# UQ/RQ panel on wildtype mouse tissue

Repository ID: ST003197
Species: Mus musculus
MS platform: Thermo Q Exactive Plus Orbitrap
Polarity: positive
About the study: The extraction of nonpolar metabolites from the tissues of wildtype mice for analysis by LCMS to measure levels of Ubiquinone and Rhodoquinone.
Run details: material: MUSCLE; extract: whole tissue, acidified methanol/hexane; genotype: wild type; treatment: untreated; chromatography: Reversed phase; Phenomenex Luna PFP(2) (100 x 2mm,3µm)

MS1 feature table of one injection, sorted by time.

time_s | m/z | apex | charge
482 | 774.570 | 3.3e4 | -
482 | 877.755 | 3.3e4 | -
482 | 761.580 | 3.2e4 | -
482 | 691.485 | 3.1e4 | 1
482 | 769.612 | 3.1e4 | -
482 | 959.713 | 3.0e4 | -
482 | 688.529 | 3.0e4 | -
482 | 847.623 | 2.9e4 | -
482 | 707.488 | 2.9e4 | -
482 | 635.428 | 2.7e4 | -
482 | 830.637 | 2.7e4 | -
482 | 880.758 | 2.7e4 | -
482 | 789.606 | 2.7e4 | -
482 | 753.498 | 2.7e4 | -
482 | 860.700 | 2.6e4 | -
482 | 639.346 | 2.6e4 | -
482 | 833.591 | 2.5e4 | -
482 | 727.461 | 2.5e4 | -
482 | 733.549 | 2.5e4 | -
482 | 968.704 | 2.4e4 | -
482 | 731.407 | 2.4e4 | -
482 | 844.727 | 2.4e4 | -
482 | 972.735 | 2.3e4 | -
482 | 602.609 | 2.3e4 | -
482 | 634.643 | 2.3e4 | -
482 | 862.613 | 2.3e4 | -
482 | 631.476 | 2.3e4 | -
482 | 804.607 | 2.3e4 | -
482 | 823.575 | 2.2e4 | -
482 | 630.774 | 2.2e4 | -
482 | 639.412 | 2.1e4 | -
482 | 862.769 | 2.1e4 | -
483 | 705.511 | 2.3e4 | -
483 | 876.794 | 2.0e4 | -
484 | 963.718 | 3.8e4 | -
484 | 649.453 | 3.7e4 | -
484 | 671.465 | 3.4e4 | -
484 | 753.505 | 2.9e4 | -
484 | 766.529 | 2.5e4 | -
484 | 631.469 | 2.3e4 | -
484 | 784.614 | 2.1e4 | -
484 | 716.563 | 2.0e4 | -
484 | 968.683 | 2.0e4 | -
484 | 839.667 | 4.8e4 | -
484 | 880.613 | 3.3e4 | -
484 | 797.625 | 2.9e4 | -
484 | 629.486 | 2.5e4 | -
484 | 777.579 | 2.4e4 | -
484 | 731.403 | 2.2e4 | -
484 | 810.547 | 2.1e4 | -
484 | 877.742 | 2.1e4 | -
484 | 959.718 | 2.5e4 | 1
484 | 838.603 | 2.2e4 | -
484 | 723.503 | 2.1e4 | -
484 | 929.686 | 5.2e4 | -
484 | 701.400 | 5.1e4 | -
484 | 952.780 | 4.5e4 | -
484 | 649.447 | 4.3e4 | -
484 | 942.731 | 3.9e4 | -
484 | 954.728 | 3.6e4 | -
484 | 967.702 | 3.3e4 | -
484 | 674.496 | 2.5e4 | -
484 | 792.548 | 2.5e4 | -
484 | 755.555 | 2.4e4 | -
484 | 661.445 | 2.3e4 | -
484 | 900.777 | 2.3e4 | -
484 | 962.715 | 2.2e4 | -
484 | 602.603 | 2.2e4 | -
484 | 851.591 | 2.2e4 | -
484 | 975.735 | 2.1e4 | 1
484 | 951.748 | 5.6e4 | -
484 | 928.714 | 5.4e4 | -
484 | 916.692 | 5.0e4 | -
484 | 813.611 | 4.7e4 | -
484 | 814.641 | 3.7e4 | -
484 | 675.503 | 3.5e4 | -
484 | 705.506 | 2.8e4 | -
484 | 688.524 | 2.7e4 | -
484 | 971.749 | 2.5e4 | -
484 | 749.531 | 2.1e4 | -
484 | 995.698 | 2.0e4 | -
485 | 849.601 | 2.2e4 | -
485 | 681.493 | 2.9e4 | -
485 | 786.578 | 2.4e4 | -
485 | 811.579 | 4.6e4 | -
485 | 942.720 | 4.1e4 | -
485 | 874.805 | 3.4e4 | 1
485 | 879.757 | 2.9e4 | -
485 | 659.514 | 2.8e4 | -
485 | 793.567 | 2.7e4 | -
485 | 821.607 | 2.6e4 | -
485 | 948.718 | 2.5e4 | -
485 | 828.607 | 2.5e4 | -
485 | 639.413 | 2.4e4 | -
485 | 624.581 | 2.1e4 | -
485 | 959.711 | 3.3e4 | -
485 | 623.375 | 2.3e4 | -
485 | 965.727 | 3.2e4 | 1
485 | 815.640 | 2.7e4 | -
485 | 853.725 | 2.5e4 | 1
